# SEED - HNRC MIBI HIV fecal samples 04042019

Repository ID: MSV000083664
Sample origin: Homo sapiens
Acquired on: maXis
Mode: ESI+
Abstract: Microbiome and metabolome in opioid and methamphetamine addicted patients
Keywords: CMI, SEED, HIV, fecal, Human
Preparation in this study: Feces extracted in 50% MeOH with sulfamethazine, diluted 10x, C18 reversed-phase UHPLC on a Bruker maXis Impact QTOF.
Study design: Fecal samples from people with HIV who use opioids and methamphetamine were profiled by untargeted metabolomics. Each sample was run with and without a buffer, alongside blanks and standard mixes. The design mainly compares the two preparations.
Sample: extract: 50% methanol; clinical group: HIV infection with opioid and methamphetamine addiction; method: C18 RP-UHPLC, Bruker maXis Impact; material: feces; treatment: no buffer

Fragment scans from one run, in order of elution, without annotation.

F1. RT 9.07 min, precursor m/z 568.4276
++++ [over 70%]:
164.919
++ [10 to 30%]:
119.084,142.935,145.099,159.114
+ [up to 10%]:
105.070,120.090,121.100,123.078,133.097,135.117,143.084,147.113,157.097,166.914,171.115,173.131,183.114,185.133,187.147,195.114,197.131,209.130,210.136,213.161,225.163,235.147,476.362

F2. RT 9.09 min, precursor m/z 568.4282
++++ [over 70%]:
164.919
++ [10 to 30%]:
119.083,142.936
+ [up to 10%]:
93.069,123.115,131.082,133.101,145.097,157.101,159.114,166.916,171.113,173.130,185.132,187.146,195.116,197.127,201.158,209.130,211.144,265.194,310.306,476.361

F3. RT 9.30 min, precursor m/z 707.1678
++++ [over 70%]:
707.169
+ [up to 10%]:
80.946,82.944,164.919,184.890,185.887,223.061,224.063,269.001,283.041,285.006,355.071,356.066,357.069,361.022,427.313,524.501,525.507,542.515

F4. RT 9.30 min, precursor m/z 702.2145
++++ [over 70%]:
299.060,355.068
+++ [30 to 70%]:
223.067,285.007,341.020,356.068,359.023,429.082,558.478,656.459
++ [10 to 30%]:
149.042,204.087,224.064,225.051,266.999,281.054,282.045,297.082,300.051,306.277,357.068,371.093,401.298,427.318,524.504,559.497,576.498,698.448

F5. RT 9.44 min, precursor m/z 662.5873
++++ [over 70%]:
662.588
+ [up to 10%]:
264.272,284.817,380.333,660.572

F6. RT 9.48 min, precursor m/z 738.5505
++++ [over 70%]:
738.549
+ [up to 10%]:
484.326

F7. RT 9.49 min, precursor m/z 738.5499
++++ [over 70%]:
738.549
+ [up to 10%]:
484.326

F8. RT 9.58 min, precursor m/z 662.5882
++++ [over 70%]:
662.588
+ [up to 10%]:
252.889,380.329,381.337

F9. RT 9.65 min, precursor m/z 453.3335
++++ [over 70%]:
187.035
++ [10 to 30%]:
188.040,453.333
+ [up to 10%]:
184.889

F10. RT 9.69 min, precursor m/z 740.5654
++++ [over 70%]:
740.565
+ [up to 10%]:
738.550

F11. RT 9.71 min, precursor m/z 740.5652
++++ [over 70%]:
740.567
+ [up to 10%]:
147.065,149.042,221.084,281.051,299.060,300.061,341.020,355.071,359.026,415.034,486.339,738.554

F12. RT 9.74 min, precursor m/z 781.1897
++++ [over 70%]:
781.188
+ [up to 10%]:
149.042,223.061,224.057,267.997,281.050,283.049,285.009,287.004,297.082,299.058,300.066,301.054,341.012,343.013,355.071,356.069,357.067,358.060,359.026,361.028,371.106,373.098,429.092,429.333,430.084,432.088,779.534

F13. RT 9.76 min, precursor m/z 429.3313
++++ [over 70%]:
429.330
++ [10 to 30%]:
165.089
+ [up to 10%]:
149.097,163.109,191.105,205.121,219.136,427.303

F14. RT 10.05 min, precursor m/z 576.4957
++++ [over 70%]:
576.499
+ [up to 10%]:
101.072,163.148,443.351

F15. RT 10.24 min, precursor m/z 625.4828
++++ [over 70%]:
622.029
+++ [30 to 70%]:
623.030
++ [10 to 30%]:
540.008,625.482
+ [up to 10%]:
477.988,558.015

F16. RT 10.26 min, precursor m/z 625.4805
++++ [over 70%]:
622.029
+++ [30 to 70%]:
623.033
++ [10 to 30%]:
540.005,625.480
+ [up to 10%]:
475.991,477.991

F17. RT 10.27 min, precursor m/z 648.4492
++++ [over 70%]:
590.510
+++ [30 to 70%]:
591.514,592.525,645.506,646.513,648.441
++ [10 to 30%]:
457.361,593.534

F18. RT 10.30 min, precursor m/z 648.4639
++++ [over 70%]:
590.511,645.506
+++ [30 to 70%]:
591.515,646.509
++ [10 to 30%]:
457.361,592.517
+ [up to 10%]:
485.354,593.492,593.534,615.436

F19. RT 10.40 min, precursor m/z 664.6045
++++ [over 70%]:
664.602
+ [up to 10%]:
226.946,284.814,359.290,380.329,381.339,627.437,661.499,661.534,662.446,662.582

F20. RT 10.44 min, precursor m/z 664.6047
++++ [over 70%]:
664.604
+ [up to 10%]:
135.118,184.885,226.950,380.328,548.494,549.499,593.529,604.529,662.523,662.594

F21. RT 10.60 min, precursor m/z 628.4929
++++ [over 70%]:
560.501
+++ [30 to 70%]:
561.504
++ [10 to 30%]:
625.478,628.501
+ [up to 10%]:
562.504,625.390,626.485

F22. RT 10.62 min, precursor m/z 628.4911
++++ [over 70%]:
560.498,625.481
+++ [30 to 70%]:
561.505,625.392,626.480
++ [10 to 30%]:
209.113,218.917,226.945,559.536,562.514,625.319
+ [up to 10%]:
90.976,626.390

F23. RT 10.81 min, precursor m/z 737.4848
++++ [over 70%]:
701.510
+++ [30 to 70%]:
702.516
++ [10 to 30%]:
80.945,82.943,419.249,675.493,676.495,677.502,679.529,680.525,703.517,735.448
+ [up to 10%]:
420.254,667.552,681.531,734.449,735.839,737.479

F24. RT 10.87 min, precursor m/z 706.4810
++++ [over 70%]:
706.482
++ [10 to 30%]:
495.268,551.327,552.333,607.389,608.400,663.456,664.461,703.515
+ [up to 10%]:
226.948,420.255,421.259,439.205,588.533,675.497,704.505

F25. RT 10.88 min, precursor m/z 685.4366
++++ [over 70%]:
685.437

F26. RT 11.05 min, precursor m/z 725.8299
++++ [over 70%]:
725.831
+++ [30 to 70%]:
685.437
++ [10 to 30%]:
686.437
+ [up to 10%]:
226.952,687.448,722.228,723.564

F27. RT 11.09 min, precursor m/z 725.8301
++++ [over 70%]:
725.829
++ [10 to 30%]:
685.437,686.440
+ [up to 10%]:
687.439,722.470

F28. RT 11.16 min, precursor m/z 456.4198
++++ [over 70%]:
456.419
+ [up to 10%]:
80.946,90.972,109.101,162.049,184.886,187.034

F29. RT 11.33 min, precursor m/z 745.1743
++++ [over 70%]:
745.180
+ [up to 10%]:
559.517,684.517,703.542

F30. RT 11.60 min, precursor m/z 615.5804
++++ [over 70%]:
615.579
+ [up to 10%]:
90.976

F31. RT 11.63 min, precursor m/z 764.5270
++++ [over 70%]:
764.525
+ [up to 10%]:
158.967,226.949,762.249

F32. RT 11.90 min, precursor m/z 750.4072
++++ [over 70%]:
709.381
+++ [30 to 70%]:
710.386,711.381
++ [10 to 30%]:
712.386
+ [up to 10%]:
327.223,685.518,713.389

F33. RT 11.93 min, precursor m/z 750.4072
++++ [over 70%]:
709.380
+++ [30 to 70%]:
710.385,711.377
++ [10 to 30%]:
327.223,685.515,712.381
+ [up to 10%]:
216.923,226.948,403.258,693.363

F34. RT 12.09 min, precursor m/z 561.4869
++++ [over 70%]:
559.518,561.485
++ [10 to 30%]:
158.962,559.388
+ [up to 10%]:
90.974,226.949

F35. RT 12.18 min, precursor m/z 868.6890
++++ [over 70%]:
868.688
+ [up to 10%]:
90.977,133.086,226.950
